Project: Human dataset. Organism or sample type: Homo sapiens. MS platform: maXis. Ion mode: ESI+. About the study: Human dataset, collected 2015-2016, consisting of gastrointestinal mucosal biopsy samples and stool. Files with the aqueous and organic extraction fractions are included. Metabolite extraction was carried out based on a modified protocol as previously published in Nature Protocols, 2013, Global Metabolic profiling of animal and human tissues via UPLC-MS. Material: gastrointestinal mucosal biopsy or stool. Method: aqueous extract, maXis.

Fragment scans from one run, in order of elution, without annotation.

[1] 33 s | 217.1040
95.0605	7
97.0742	7
100.9566	6
105.9379	7
108.0701	8
116.0695	7
118.0653	6
121.0823	9
125.0684	11
125.9577	6
126.0738	6
133.9306	8
139.0557	8
140.0184	5
147.9073	6
154.9327	9
156.0000	6
158.9183	5
161.0277	8
162.1015	6
165.9532	6
166.9187	6
169.0589	5
170.9088	6
181.0921	7
181.9733	6
184.0683	7
185.0781	5
186.0909	9
186.9188	7
189.2032	6
190.9461	5
194.9303	7
199.0172	5
203.0050	5
217.1033	100

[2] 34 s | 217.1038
97.9613	7
107.0600	6
108.0660	6
112.0215	6
112.9669	7
113.9666	6
114.0546	7
115.0843	7
116.0695	5
118.9179	7
125.0693	7
126.0292	7
126.0716	7
130.0678	9
136.9179	17
141.0647	6
151.0472	8
154.9314	5
156.0919	6
157.1143	9
157.9351	8
160.9747	9
162.9048	9
165.0072	6
169.0598	6
170.0316	5
174.1201	6
176.9380	7
177.0858	6
185.0788	8
187.9149	5
190.8528	8
196.9445	7
208.1063	7
213.9332	7
217.1033	100

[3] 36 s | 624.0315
477.9870	5
540.0039	11
622.0286	100

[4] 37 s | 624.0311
477.9867	5
540.0042	12
622.0283	100

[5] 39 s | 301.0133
107.0594	13
108.0678	24
169.0609	10
170.0698	6
185.0809	59
186.0887	100
187.0909	15
204.0314	18
205.0352	5
206.0292	7
219.0442	7
221.0575	58
222.0605	11
223.0560	17

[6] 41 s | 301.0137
107.0599	9
108.0677	24
109.0694	4
159.0775	8
169.0621	6
185.0808	62
186.0885	100
187.0909	9
204.0306	21
206.0261	6
219.0422	8
221.0573	64
222.0608	11
223.0533	15

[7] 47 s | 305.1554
66.0954	5
102.0361	4
107.0599	6
108.0695	10
109.0748	5
115.0844	5
119.0546	4
119.0871	4
120.0797	8
123.1185	4
128.1064	5
130.0644	4
139.0887	4
143.1144	5
154.9196	4
169.0619	7
175.1132	4
177.0413	4
185.0795	18
186.0882	41
187.0938	6
191.0700	4
201.9954	4
206.0280	7
207.0323	8
211.0243	5
221.0403	7
222.0627	5
223.0535	15
224.0569	6
224.0778	5
231.0249	5
254.8694	5
289.0359	4
303.1752	4
305.1567	100

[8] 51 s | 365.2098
129.1012	49
130.0856	50
130.1048	17
141.0644	15
141.1014	43
142.1029	10
147.1125	40
152.0613	9
157.0963	74
158.0985	11
167.0787	19
169.0968	33
173.1265	7
184.1079	12
185.0905	39
185.1646	82
186.0950	7
209.0906	22
212.1366	12
213.1577	18
226.1155	16
228.1327	7
238.1175	20
244.1304	18
245.1119	18
256.1264	21
262.1387	100
263.1411	11
284.1226	50
285.1273	11
301.1526	7
302.1385	8
315.1664	9
333.1776	47
334.1762	11
353.1425	8

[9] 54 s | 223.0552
77.0660	6
97.1173	6
100.9328	6
103.0537	5
107.0605	38
108.0675	81
109.0687	14
115.1421	5
116.0461	5
118.9224	5
120.0781	11
121.0247	5
130.0419	5
130.9319	6
131.0596	5
138.0826	5
140.0375	5
143.0598	5
146.0760	5
149.0221	39
150.0243	6
158.0731	11
158.9086	6
159.0754	13
160.0796	5
162.8797	6
168.0556	5
169.0628	20
170.0717	14
184.0728	8
185.0804	100
186.0877	82
186.1427	5
187.0939	27
221.0563	21
223.0556	19

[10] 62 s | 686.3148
83.8998	13
138.0498	11
146.0609	18
147.1095	19
148.9877	13
174.0586	11
175.1079	11
214.1253	11
237.9076	12
244.1637	37
246.1736	11
252.1366	12
256.0197	11
261.1209	11
270.1467	15
283.1755	11
301.1912	16
314.2637	10
335.1725	10
381.2151	13
384.9305	11
385.1841	11
398.2365	100
399.2394	35
400.2438	28
408.9349	13
444.9810	17
459.4541	11
486.4435	15
489.9967	11
585.0329	12
602.0214	16
622.0222	33
623.0375	14
628.9747	11
686.3116	85

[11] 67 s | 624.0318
477.9881	6
540.0045	15
558.0146	5
622.0289	100

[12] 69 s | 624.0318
477.9876	5
540.0045	11
558.0144	4
622.0285	100

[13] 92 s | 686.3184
129.1040	10
136.0607	20
147.1133	9
155.0783	9
196.0590	9
204.9728	11
226.1508	16
227.1390	11
229.1446	9
244.1627	80
247.9296	10
248.9353	9
301.1890	39
315.1632	10
330.0611	10
380.2356	10
398.2383	100
399.2363	15
404.1978	9
421.6953	10
425.1885	10
441.1571	12
445.1617	10
471.5116	11
508.8850	11
540.0059	9
581.6439	12
585.1102	11
602.0234	26
622.0340	27
623.0211	28
631.7650	12
644.0085	14
648.9978	11
650.3053	9
686.3114	41

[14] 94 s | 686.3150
112.0538	10
114.0526	9
130.0872	8
152.0529	17
155.0807	8
155.9680	8
174.0574	13
195.0749	10
226.1578	15
244.1642	35
245.1714	20
256.0832	9
262.1128	10
283.1736	9
301.1851	20
312.0478	9
323.2102	8
398.2356	100
399.2421	34
415.8945	8
421.2382	9
462.3306	8
481.2755	8
486.4262	9
492.1069	9
540.0029	10
540.0692	9
541.0397	9
541.5485	8
546.5001	10
548.7422	8
554.6437	8
602.0234	14
622.0303	26
639.5228	10
686.3173	41

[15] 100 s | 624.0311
477.9877	5
540.0046	13
558.0147	4
622.0290	100

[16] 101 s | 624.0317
477.9874	4
540.0042	12
558.0143	4
622.0290	100

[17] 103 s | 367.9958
100.9914	25
121.0825	8
133.0352	11
133.1498	10
136.0609	11
145.0159	34
161.0734	9
163.0329	16
166.0816	9
181.0371	13
183.1285	8
189.0433	44
196.1008	8
207.0531	34
207.0788	16
208.0511	10
209.1000	8
221.8644	9
227.0626	14
231.0499	12
233.0675	74
234.0698	11
235.0711	11
242.9068	9
251.0804	41
252.0832	19
267.0842	8
270.9182	11
277.0950	66
279.0863	9
295.1074	9
303.2204	11
304.1106	13
313.9293	9
321.1203	100
322.1243	15

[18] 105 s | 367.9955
100.9920	12
120.0775	12
130.0849	22
136.9869	12
140.8879	12
145.0155	28
149.9282	14
156.0757	12
163.0293	16
171.0294	12
181.0334	19
183.8716	12
189.0427	41
189.0668	16
206.0670	12
207.0522	36
225.0616	11
233.0687	77
234.0748	18
235.0679	11
235.8366	12
251.0783	40
252.0776	12
255.8765	12
259.0804	16
277.0940	100
278.0984	29
295.1125	19
298.1295	11
309.3324	12
311.1651	16
321.1213	83
322.1213	34
327.2302	14
331.0983	12
363.0901	14

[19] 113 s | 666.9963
540.0035	11
622.0271	100
622.1577	5
623.0309	15
624.0269	5

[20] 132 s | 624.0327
477.9873	6
540.0046	11
558.0142	4
622.0285	100

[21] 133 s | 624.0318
477.9868	5
540.0047	12
622.0286	100

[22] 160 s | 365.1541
95.0597	8
103.0527	12
110.0713	13
111.0895	8
112.0848	10
112.1080	8
113.0951	9
120.0795	10
122.0732	8
129.1003	22
131.0799	12
136.0765	9
141.1075	11
144.0888	10
147.1085	8
159.0891	8
167.0796	9
190.8916	8
191.9889	8
193.1088	10
193.1309	9
197.1237	9
197.1739	8
228.8693	9
231.0835	15
232.8667	10
243.2229	8
268.1378	9
278.0943	8
299.1326	9
300.1201	9
305.1480	9
321.1257	15
341.2226	8
363.1702	9
365.1554	100

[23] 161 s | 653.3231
110.0674	9
115.0859	6
120.0802	19
129.1036	6
158.0941	11
175.1160	12
203.0981	8
231.1137	8
241.1812	7
259.1030	17
259.1377	16
269.1184	9
278.1221	6
280.1400	10
303.1132	6
316.1668	11
332.1540	9
342.1793	7
351.1177	6
360.1825	10
361.1941	10
374.1653	6
386.7660	6
400.0920	6
403.6545	6
420.0968	7
424.1645	6
428.7250	6
429.1902	6
443.1827	6
461.1997	10
606.3208	7
607.6088	7
610.3022	6
611.8250	7
653.3250	100

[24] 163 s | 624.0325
477.9883	6
540.0042	12
558.0146	4
622.0288	100

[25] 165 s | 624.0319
477.9875	5
540.0045	12
558.0145	4
622.0289	100

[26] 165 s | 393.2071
110.0716	7
118.9159	3
126.0004	3
128.0683	3
129.1021	10
136.0728	4
141.0650	3
141.0971	5
153.0680	3
157.0648	3
159.0806	4
178.1594	3
185.0109	3
195.0878	5
211.0794	3
214.0795	3
217.0793	3
228.9720	4
235.1219	4
243.0974	3
243.1362	4
245.0088	3
249.1435	3
283.1758	3
296.0021	3
299.9825	4
311.1708	4
324.1689	3
327.1600	7
329.1713	3
347.1378	4
348.0865	3
370.2117	3
372.1534	3
384.2371	3
393.2081	100

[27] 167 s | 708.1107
93.0448	8
110.0710	100
111.0731	13
126.0563	8
127.0852	10
129.1014	8
155.0813	19
156.0767	28
162.1021	8
167.0918	23
172.1048	10
178.0618	10
195.0868	27
207.1223	15
212.1037	7
213.0773	7
223.0823	8
224.1373	7
235.1193	12
252.1341	11
264.1439	10
274.1296	10
280.1017	9
292.1401	14
293.1357	9
298.0968	8
321.1611	14
355.1793	7
361.1960	17
369.6848	11
370.1830	7
389.1891	15
412.1644	7
447.2109	8
544.2635	20
641.3079	15

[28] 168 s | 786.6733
110.0709	100
111.0729	9
122.0716	7
127.0855	7
139.0832	7
155.0813	11
156.0759	34
157.0767	6
166.0606	8
167.0925	14
167.1153	9
168.0876	6
195.0872	28
196.0906	9
224.1033	8
235.1186	9
241.0753	10
252.1336	20
264.1443	8
275.1230	7
280.1023	6
321.1611	28
349.1637	15
361.1980	7
366.2105	8
369.6861	20
370.1897	8
389.1910	17
447.2082	7
486.2393	9
504.2474	8
544.2621	22
545.2621	8
641.3087	23
689.3353	6
738.3639	9

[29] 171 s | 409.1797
65.0124	6
110.0698	9
113.9627	6
120.0798	11
128.0886	6
129.1009	11
130.0896	5
140.0306	6
148.0915	6
152.1441	5
160.0761	6
163.0711	6
173.1017	5
185.1068	6
206.0878	6
215.1378	8
216.0905	5
237.1326	8
241.1329	10
244.1230	9
250.0974	5
251.1018	8
254.1351	6
255.1036	5
261.9313	6
262.1296	5
268.1432	5
275.2051	6
277.0977	7
288.1111	6
308.6689	5
347.6900	5
365.1578	6
407.1857	7
407.2290	7
409.1803	100

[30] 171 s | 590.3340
110.0710	100
111.0731	6
122.0720	9
126.0543	8
127.0861	16
139.0856	6
155.0802	16
156.0775	14
162.1026	11
167.0911	18
167.1155	6
172.1056	7
178.0605	11
195.0865	29
195.1104	9
207.1219	10
212.1018	9
235.1182	26
241.0739	9
252.1320	14
258.0933	8
264.1451	9
275.1240	8
292.1393	7
321.1623	11
349.1605	13
360.1411	7
361.1978	11
389.1884	7
390.1873	9
407.2006	6
447.2036	6
486.2141	6
486.2417	8
544.2576	16
549.2118	8

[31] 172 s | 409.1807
110.0715	15
127.0900	9
129.1053	13
130.0882	13
133.9701	11
136.0766	18
137.0715	9
145.0988	9
154.0921	10
176.1242	12
193.0979	9
195.1122	10
199.1131	9
201.1261	9
203.0622	9
207.0500	9
210.1264	9
223.1099	8
241.1308	13
251.1033	24
268.8936	9
271.1703	12
277.0976	8
284.2507	9
287.1356	12
323.2223	12
327.2114	9
328.2078	15
339.2100	8
345.2296	9
365.1479	10
391.1948	9
392.2136	10
404.6858	10
405.2178	9
409.1826	100

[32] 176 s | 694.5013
110.0710	100
111.0722	11
126.0547	11
127.0861	24
155.0816	39
166.0609	10
167.0926	22
178.0601	11
179.0636	12
195.0849	43
195.1108	19
223.0817	20
235.1171	28
252.1098	11
252.1320	29
253.1303	22
264.1447	13
269.1597	10
275.1182	12
292.1422	19
298.0948	14
301.1565	15
310.1493	19
321.1628	11
332.1546	11
349.1638	21
361.1945	12
407.2000	29
408.2066	17
411.1534	10
418.1978	10
446.2372	10
492.1864	11
504.2545	24
601.3092	38
602.3073	11

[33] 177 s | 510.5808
110.0701	63
112.0835	24
120.0758	29
129.0661	30
129.1048	44
136.0756	100
152.0571	29
155.0806	28
157.0972	27
157.1319	34
164.0806	27
172.0634	30
173.0930	37
175.1177	76
181.1093	42
183.0821	36
187.0750	36
201.0882	32
209.1020	24
213.1581	26
215.1369	23
217.0793	25
226.1217	24
266.1234	26
269.1160	33
285.1608	25
287.1393	24
296.1519	25
304.1536	29
337.1953	25
349.1499	24
365.1847	24
394.1844	33
417.2440	44
452.2400	28
488.2811	31

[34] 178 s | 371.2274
102.0483	8
106.9820	8
115.0893	9
115.9220	8
129.1026	13
130.0476	10
133.0852	100
134.0882	12
134.9773	9
147.0001	9
147.1151	17
157.1003	8
177.1115	49
181.0952	10
182.1024	9
183.1500	10
185.0984	14
194.8557	7
198.9588	8
212.0479	8
215.1331	8
216.1331	8
221.1397	10
228.1734	13
231.0981	8
231.9334	7
241.1071	7
254.1674	9
271.9323	9
279.9770	8
282.1231	8
313.9364	16
318.8920	8
341.1272	9
348.0160	7
353.9573	8

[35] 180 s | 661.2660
110.0732	41
129.1007	22
130.0491	34
152.0577	36
156.0766	40
158.0441	79
167.0909	24
185.0902	24
185.1291	22
203.0650	45
212.1377	20
229.1327	31
231.0595	86
232.0610	26
244.0904	30
252.1347	19
273.0732	96
298.1476	21
321.1501	19
324.0953	23
324.1617	21
342.0913	21
349.1792	21
350.1888	26
360.1013	49
361.1008	30
388.0983	100
389.0973	27
409.1715	23
430.2109	19
473.1875	27
501.1805	38
501.3129	24
544.2640	26
602.0139	19
620.3756	19

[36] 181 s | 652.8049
110.0705	66
129.1021	100
130.1061	22
136.0748	18
148.1096	15
156.0772	34
167.0901	22
185.0942	25
187.0715	17
195.0891	40
197.0597	18
209.0903	30
212.1047	21
213.0881	21
226.1155	28
227.1042	19
240.1316	26
244.1248	21
244.1632	18
258.1435	33
270.1368	18
277.1505	22
292.1382	18
321.6728	17
356.1995	20
372.1661	19
389.1927	32
407.1911	16
446.2055	20
488.1553	17
511.1836	16
515.2545	30
544.2121	16
560.2335	21
622.0261	18
652.8018	33

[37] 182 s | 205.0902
54.0664	7
89.9820	6
98.9755	11
100.9914	38
104.0303	21
113.0370	14
115.0012	9
115.0420	6
117.0397	7
118.9997	10
124.9883	10
126.0430	21
127.0043	7
133.0189	7
135.0466	7
138.0616	8
139.0502	53
143.0000	7
145.0157	100
145.0475	7
147.1134	6
148.0540	7
152.0607	7
159.0309	11
160.0606	6
161.0639	54
163.0259	62
181.0375	10
182.0486	7
183.0764	33
185.0867	6
187.0283	16
189.0416	55
190.0471	8
193.0351	8
201.8685	7

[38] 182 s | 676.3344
106.0504	17
110.0704	41
129.1019	69
136.0788	25
140.0678	39
141.0683	24
155.0774	20
156.0771	19
167.0833	23
185.0913	23
187.1448	26
200.1019	17
203.1005	100
212.1038	19
213.0914	27
215.1357	19
216.1369	24
217.0788	20
230.1116	37
231.0983	53
240.1332	46
254.1467	19
258.1096	27
313.1862	19
327.1690	16
355.1705	23
359.1510	17
361.1983	21
376.6612	17
386.2005	23
387.2010	24
442.2296	19
464.7171	20
583.2809	19
589.2433	17
641.3243	18

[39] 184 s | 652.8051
98.0599	18
102.0523	17
110.0704	90
129.1011	100
130.0892	22
136.0591	19
147.1105	19
152.0557	20
155.0793	32
175.1143	23
185.0920	17
187.1040	27
195.0837	17
209.1274	16
213.0833	25
226.1182	51
227.1024	18
231.0956	17
235.1181	16
244.1263	43
252.1295	24
258.1417	18
276.1577	26
326.1725	15
344.1276	27
358.1793	17
362.1403	18
389.2319	16
467.2290	22
506.2563	18
518.2823	24
544.1977	41
544.2659	20
585.2502	16
589.3036	32
652.8127	29

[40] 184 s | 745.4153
110.0697	7
129.1030	5
167.0437	5
169.0928	7
175.0660	5
181.1059	5
225.1180	10
231.1198	5
243.1361	6
244.1274	7
253.1658	14
298.1433	6
357.2206	6
359.2070	7
382.2165	6
399.2347	11
400.2436	6
436.2776	5
453.2740	6
472.1431	5
481.2825	8
492.0410	5
544.1933	5
571.3543	6
581.3516	7
582.3285	5
617.3541	8
618.3519	8
622.0269	5
625.2818	5
672.2490	5
685.7835	5
700.4039	6
715.4089	5
728.3991	5
745.4169	100
